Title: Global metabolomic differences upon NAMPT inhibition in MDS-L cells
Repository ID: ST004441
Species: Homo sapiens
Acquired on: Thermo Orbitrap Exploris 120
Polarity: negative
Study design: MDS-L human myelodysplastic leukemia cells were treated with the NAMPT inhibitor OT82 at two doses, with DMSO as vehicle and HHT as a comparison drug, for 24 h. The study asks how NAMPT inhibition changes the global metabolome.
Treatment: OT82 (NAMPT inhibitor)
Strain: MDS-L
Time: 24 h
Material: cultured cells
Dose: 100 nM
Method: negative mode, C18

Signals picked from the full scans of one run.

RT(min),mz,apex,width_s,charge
2.48,563.248,9.0e4,8,-
2.48,207.012,4.5e4,5,-
2.48,118.918,4.3e4,21,-
2.48,211.061,4.2e4,1,-
2.48,329.124,4.0e4,2,-
2.48,678.452,4.0e4,2,-
2.48,671.351,3.5e4,2,-
2.49,589.336,1.8e5,18,-
2.49,611.329,1.3e5,12,-
2.49,534.354,1.2e5,4,-
2.49,549.290,1.0e5,6,-
2.49,159.942,9.4e4,4,-
2.49,443.259,8.8e4,7,-
2.49,311.981,6.0e4,8,-
2.49,387.294,6.0e4,4,-
2.49,269.103,5.5e4,7,-
2.49,98.025,5.4e4,2,-
2.49,840.575,4.8e4,8,-
2.49,510.263,3.4e4,2,-
2.49,329.161,3.0e4,2,-
2.49,269.212,1.7e5,2,1
2.49,366.218,1.6e5,2,-
2.49,194.049,1.1e5,7,-
2.49,344.170,7.0e4,3,-
2.49,793.579,5.1e4,29,-
2.49,115.004,5.1e4,11,-
2.49,113.024,4.5e4,5,-
2.49,248.973,4.5e4,14,-
2.49,678.553,4.4e4,5,-
2.49,320.190,4.3e4,1,-
2.49,359.171,3.8e4,4,-
2.49,155.866,3.7e4,5,-
2.49,229.145,3.4e4,5,-
2.49,645.207,3.4e4,2,-
2.49,122.025,3.3e4,2,-
2.50,163.040,7.1e4,5,-
2.50,221.082,6.2e4,9,-
2.50,99.009,5.3e4,4,-
2.50,136.991,5.0e4,8,-
2.50,701.539,4.9e4,3,-
2.50,308.198,4.8e4,6,-
2.50,876.506,3.9e4,3,-
2.50,585.360,3.7e4,5,-
2.50,95.025,3.4e4,4,-
2.50,247.119,2.9e4,3,-
2.50,179.056,2.9e4,2,-
2.50,257.847,2.8e4,4,-
2.50,299.202,2.5e5,2,-
2.50,629.497,1.7e5,1,1
2.50,707.475,7.1e4,2,-
2.50,586.532,6.4e4,7,-
2.50,760.513,5.7e4,5,-
2.50,136.893,5.0e4,10,-
2.50,124.002,4.7e4,3,-
2.50,404.292,4.6e4,4,-
2.50,289.129,4.4e4,9,-
2.50,790.539,4.1e4,3,-
2.51,533.352,3.3e5,46,-
2.51,429.213,1.3e5,1,-
2.51,507.191,8.6e4,2,-
2.51,819.595,6.4e4,4,-
2.51,487.268,5.2e4,4,-
2.51,515.282,4.8e4,12,-
2.51,156.997,4.8e4,7,-
2.51,169.087,4.4e4,5,-
2.51,850.490,4.1e4,4,-
2.51,155.071,3.5e4,3,-
2.51,145.039,3.3e4,3,-
2.51,747.518,2.5e5,18,-
2.51,129.056,2.2e5,29,-
2.51,369.301,1.3e5,2,-
2.51,199.061,8.4e4,20,-
2.51,341.269,6.8e4,1,-
2.51,126.905,6.0e4,7,-
2.51,122.976,5.7e4,15,-
2.51,137.024,5.0e4,7,-
2.51,147.019,4.6e4,1,-
2.51,633.458,4.5e4,5,-
2.51,115.921,4.4e4,8,-
2.51,181.014,4.1e4,4,-
2.51,96.009,3.5e4,4,-
2.51,501.435,3.4e4,4,-
2.51,271.228,4.2e5,2,1
2.51,99.926,2.9e5,14,-
2.51,159.942,8.7e4,3,-
2.51,590.339,7.6e4,15,-
2.51,285.098,6.3e4,5,-
2.51,527.199,5.9e4,9,-
2.51,862.553,5.3e4,6,-
2.51,447.236,5.0e4,2,-
2.51,261.098,4.6e4,3,-
2.51,128.933,4.0e4,12,-
2.51,479.356,3.7e4,4,-
2.51,491.191,3.7e4,3,-
2.51,166.023,3.4e4,2,-
2.52,225.186,4.0e5,3,1
2.52,555.482,1.3e5,4,1
2.52,255.088,1.1e5,3,-
2.52,199.098,8.2e4,5,-
2.52,159.030,7.5e4,7,-
2.52,495.318,4.7e4,12,-
2.52,561.438,4.5e4,5,-
2.52,211.988,3.2e4,3,-
2.52,412.172,2.9e4,2,-
2.52,187.061,1.6e5,53,-
2.52,287.994,1.0e5,17,-
2.52,330.292,5.5e4,7,-
2.52,445.336,5.0e4,3,-
2.52,171.030,4.5e4,5,-
2.52,393.313,4.4e4,4,-
2.52,119.035,4.1e4,3,-
2.52,455.277,3.5e4,2,-
2.52,269.249,3.2e4,3,-
2.52,122.024,3.0e4,4,-
2.53,213.186,4.4e5,2,1
2.53,372.294,2.7e5,12,-
2.53,133.992,1.2e5,6,-
2.53,259.082,8.9e4,8,-
2.53,687.578,5.0e4,5,-
2.53,315.108,3.9e4,3,-
2.53,327.254,3.2e4,2,-
2.53,543.481,1.7e5,2,-
2.53,71.014,4.5e4,6,-
2.53,243.160,4.1e4,7,-
2.54,564.344,4.2e5,1,1
2.54,301.217,2.6e5,2,-
2.54,110.976,1.1e5,11,-
2.54,580.360,4.6e4,3,-
2.54,83.025,2.7e5,1,-
2.54,185.046,6.4e4,5,-
2.54,85.004,4.4e4,8,-
2.54,285.134,4.3e4,4,-
2.54,255.197,3.3e4,4,-
2.54,421.299,3.1e4,2,-
2.55,239.060,2.8e5,2,-
2.55,223.028,9.0e4,2,-
2.55,165.041,6.0e4,2,-
2.55,240.059,4.3e4,1,-
2.55,392.284,4.9e4,4,-
2.55,289.093,3.1e4,3,-
2.55,112.923,3.0e4,3,-
2.56,536.406,4.4e4,9,-
2.56,146.962,3.9e4,2,-
2.56,183.066,2.8e4,4,-
2.56,128.960,7.6e4,2,-
2.56,627.539,4.2e4,2,-
2.56,403.138,4.1e4,4,-
2.56,427.182,3.8e4,2,-
2.56,557.497,3.3e4,2,-
2.56,542.301,3.1e4,3,-
2.57,383.317,4.6e4,2,-
2.57,98.025,3.6e4,7,-
2.57,544.484,6.8e4,4,-
2.57,285.244,6.2e4,2,-
2.57,369.259,6.1e4,10,-
2.57,653.459,4.8e4,7,-
2.57,299.114,4.0e4,7,-
2.57,369.301,3.3e4,2,-
2.57,912.568,2.9e4,2,-
2.58,339.290,1.4e5,2,1
2.58,748.522,1.3e5,14,-
2.58,187.098,1.1e5,5,-
2.58,773.534,6.0e4,4,-
2.58,157.872,5.8e4,3,-
2.58,317.124,5.0e4,5,-
2.58,221.067,4.2e4,2,-
2.58,598.370,3.7e4,2,-
2.58,229.145,3.6e4,8,-
2.58,119.024,3.1e4,2,-
2.58,241.996,4.7e4,8,-
2.58,155.071,4.4e4,1,-
2.58,804.576,3.9e4,4,-
2.58,320.190,3.6e4,4,-
2.58,80.965,2.9e4,2,-
2.58,162.866,2.8e4,5,-
2.59,325.078,6.0e4,1,-
2.59,185.045,4.9e4,2,-
2.59,189.077,4.9e4,12,-
2.59,404.328,4.2e4,1,-
2.59,227.074,3.7e4,7,-
2.59,385.100,3.6e4,1,-
2.59,329.124,3.3e4,2,-
2.59,203.074,3.1e4,4,-
2.59,331.140,5.4e4,18,-
2.60,587.339,3.8e5,35,-
2.60,615.360,9.7e4,7,-
2.60,329.161,4.2e4,8,-
2.60,445.336,3.2e4,3,-
2.60,535.413,1.1e5,15,-
2.60,678.297,1.1e5,2,-
2.60,251.202,7.7e4,2,-
2.60,124.002,5.3e4,4,-
2.60,117.020,4.8e4,5,-
2.60,678.552,3.6e4,2,-
2.60,711.981,3.4e4,2,-
2.60,143.108,3.3e4,3,-
2.60,613.560,1.2e5,33,-
2.60,145.027,4.9e4,12,-
2.60,409.262,4.2e4,4,-
2.60,392.284,4.0e4,5,-
2.61,87.009,2.9e5,12,-
2.61,657.528,7.6e4,1,-
2.61,659.529,4.9e4,3,-
2.61,155.035,4.2e4,6,-
2.61,616.357,3.9e4,4,-
2.61,580.360,3.7e4,4,-
2.61,343.140,2.8e4,3,-
2.61,738.508,5.1e4,15,-
2.61,261.098,4.9e4,9,-
2.61,136.893,4.5e4,16,-
2.61,116.945,3.6e4,9,-
2.61,863.564,3.4e4,4,-
2.61,111.009,3.3e4,3,-
2.61,180.957,3.2e4,2,-
2.61,116.964,3.1e4,6,-
2.62,399.975,5.2e4,6,-
2.62,701.539,3.9e4,2,-
2.62,122.024,3.5e4,4,-
2.62,239.202,1.4e5,3,-
2.62,179.056,4.1e4,6,-
2.62,313.129,3.3e4,2,-
2.63,535.403,1.2e5,4,-
2.63,614.563,5.9e4,16,-
2.63,141.924,5.3e4,16,-
2.63,147.019,4.8e4,8,-
2.63,569.497,4.8e4,3,-
2.63,212.999,4.6e4,5,-
2.63,317.161,4.5e4,8,-
2.63,417.211,4.5e4,3,-
2.63,395.293,4.3e4,6,-
2.63,470.286,4.2e4,3,-
2.63,749.525,4.2e4,10,-
2.63,590.267,4.0e4,7,-
2.63,116.905,3.8e4,5,-
2.63,285.244,2.1e5,3,-
2.63,173.082,1.0e5,7,-
2.63,229.108,6.8e4,15,-
2.63,66.018,5.2e4,7,-
2.63,82.029,4.0e4,3,-
2.63,427.182,3.4e4,4,-
2.63,112.999,2.9e4,5,-
2.63,275.114,2.8e4,3,-
2.64,443.259,7.4e4,7,-
2.64,217.108,5.8e4,9,-
2.64,239.093,3.5e4,4,-
2.64,116.950,3.4e4,7,-
2.64,136.863,3.0e5,21,-
2.64,117.056,7.1e4,5,-
2.64,156.997,6.7e4,3,-
2.64,327.254,4.7e4,4,-
2.64,330.292,4.3e4,12,-
2.64,837.544,3.8e4,5,-
2.64,151.040,3.7e4,2,-
2.64,446.171,3.3e4,3,-
2.64,121.016,3.1e4,2,-
2.64,538.387,3.1e4,4,-
2.64,220.968,3.0e4,8,-
2.65,97.066,9.7e4,30,-
2.65,143.035,7.5e4,3,-
2.65,171.832,6.3e4,4,-
2.65,249.985,5.6e4,11,-
2.65,539.326,5.6e4,9,-
2.65,71.014,4.8e4,6,-
2.65,279.164,4.1e4,8,-
2.65,177.056,3.8e4,3,-
2.65,184.916,3.8e4,11,-
2.65,289.093,3.6e4,2,-
2.65,445.248,3.4e4,2,-
2.65,181.014,3.0e4,3,-
2.65,211.061,4.1e4,8,-
2.65,779.516,3.9e4,2,-
2.65,116.893,3.7e4,10,-
2.65,421.148,2.8e4,2,-
2.65,241.217,2.2e5,3,1
2.65,818.591,1.1e5,5,1
2.65,367.270,8.1e4,12,-
2.65,571.513,7.4e4,3,-
2.65,804.575,6.3e4,5,-
2.65,185.045,6.0e4,5,-
2.65,433.335,5.9e4,6,-
2.65,100.926,5.2e4,14,-
2.65,405.304,4.9e4,4,-
2.65,840.576,4.9e4,2,-
2.65,612.331,4.9e4,8,-
2.65,129.976,4.8e4,14,-
2.65,698.471,4.6e4,4,-
2.65,137.987,4.5e4,14,-
2.65,393.312,4.3e4,4,-
2.65,378.301,4.2e4,5,-
2.65,155.071,4.2e4,9,-
2.65,249.153,3.9e4,5,-
2.65,285.207,3.9e4,2,-
2.65,183.066,3.1e4,3,-
2.66,257.139,6.2e4,2,-
2.66,128.942,6.1e4,4,-
2.66,98.025,5.1e4,2,-
2.66,527.199,3.4e4,4,-
2.66,116.910,3.4e4,8,-
2.66,158.082,3.4e4,3,-
2.66,112.015,2.9e4,3,-
2.66,816.576,5.9e4,6,-
2.66,580.360,4.3e4,3,-
2.66,271.082,4.3e4,4,-
2.66,240.077,3.8e4,15,-
2.66,299.114,3.8e4,4,-
2.66,353.306,3.6e4,1,-
2.66,84.009,3.3e4,1,-
2.66,618.485,3.0e4,3,-
2.67,223.020,5.5e4,13,-
2.67,171.030,4.3e4,4,-
2.67,169.087,3.5e4,5,-
2.67,96.020,3.2e4,6,-
2.67,211.134,3.2e4,4,-
2.67,221.067,3.1e4,2,-
2.67,285.135,2.9e4,7,-
2.67,143.108,2.8e4,3,-
2.67,147.959,2.1e5,220,-
2.67,231.087,1.4e5,38,-
2.67,96.009,4.5e4,6,-
2.67,345.155,4.2e4,15,-
2.67,445.336,3.3e4,2,-
2.68,231.051,5.1e4,11,-
2.68,168.034,5.0e4,18,-
2.68,113.024,4.9e4,9,-
2.68,369.268,4.3e4,5,-
2.68,255.197,3.9e4,5,-
2.68,137.024,3.9e4,3,-
2.68,399.975,3.7e4,2,-
2.68,66.018,5.8e4,3,-
2.68,285.098,5.7e4,8,-
2.68,404.328,5.7e4,5,-
2.68,698.973,2.9e4,2,-
2.69,145.027,4.3e4,2,-
2.69,171.832,3.4e4,3,-
2.69,241.996,4.9e4,7,-
2.69,94.925,4.7e4,5,-
2.69,113.061,4.2e4,4,-
2.69,121.944,4.1e4,11,-
2.69,329.161,3.6e4,2,-
2.69,765.527,3.5e4,5,-
2.69,442.266,3.4e4,3,-
2.69,647.306,3.3e4,3,-
2.69,343.140,3.0e4,1,-
2.69,217.072,8.7e4,10,-
2.69,450.297,5.2e4,6,-
2.69,134.047,4.9e4,16,-
2.69,479.356,4.6e4,3,-
2.69,289.129,4.4e4,4,-
2.69,246.106,3.9e4,4,-
2.69,585.361,3.4e4,3,-
2.70,94.981,1.7e5,70,-
2.70,75.009,5.4e4,9,-
2.70,417.211,3.7e4,9,-
2.70,653.459,3.6e4,5,-
2.70,73.030,3.4e4,2,-
2.70,87.009,2.6e5,3,-
2.70,323.190,1.3e5,2,-
2.70,633.528,1.2e5,2,1
2.70,635.474,9.0e4,2,-
2.70,670.300,8.7e4,21,-
2.70,779.570,4.8e4,3,-
2.70,243.160,4.0e4,11,-
2.70,180.957,3.8e4,8,-
2.70,367.119,3.8e4,1,-
2.70,138.020,3.5e4,2,-
2.70,570.331,3.4e4,4,-
2.70,285.160,2.8e4,1,-
2.71,309.205,2.9e5,2,1
2.71,702.597,8.6e4,3,-
2.71,299.114,3.5e4,6,-
2.71,155.035,2.8e4,3,-
2.71,636.477,6.6e4,1,-
2.71,295.189,6.2e4,2,-
2.71,169.051,5.7e4,9,-
2.71,157.872,5.2e4,8,-
2.71,242.176,4.3e4,8,-
2.71,116.964,3.7e4,5,-
2.71,181.018,3.0e4,2,-
2.72,140.986,8.6e4,25,-
2.72,354.204,4.7e4,10,-
2.72,563.248,4.7e4,6,-
2.72,288.778,3.8e4,3,-
2.72,217.854,2.0e5,10,-
2.72,429.108,1.3e5,2,-
2.72,811.533,9.0e4,2,-
2.72,299.259,8.5e4,2,-
2.72,536.406,5.8e4,3,-
2.72,271.082,5.4e4,17,-
2.72,465.084,4.1e4,1,-
2.72,115.950,3.6e4,3,-
2.72,671.298,3.3e4,6,-
2.72,207.106,3.2e4,5,-
2.72,116.905,2.9e4,3,-
2.73,701.594,1.7e5,3,-
2.73,135.971,1.2e5,5,-
2.73,659.544,1.0e5,2,-
2.73,678.553,4.8e4,6,-
2.73,425.258,4.2e4,5,-
2.73,466.310,4.1e4,10,-
2.73,399.252,3.8e4,5,-
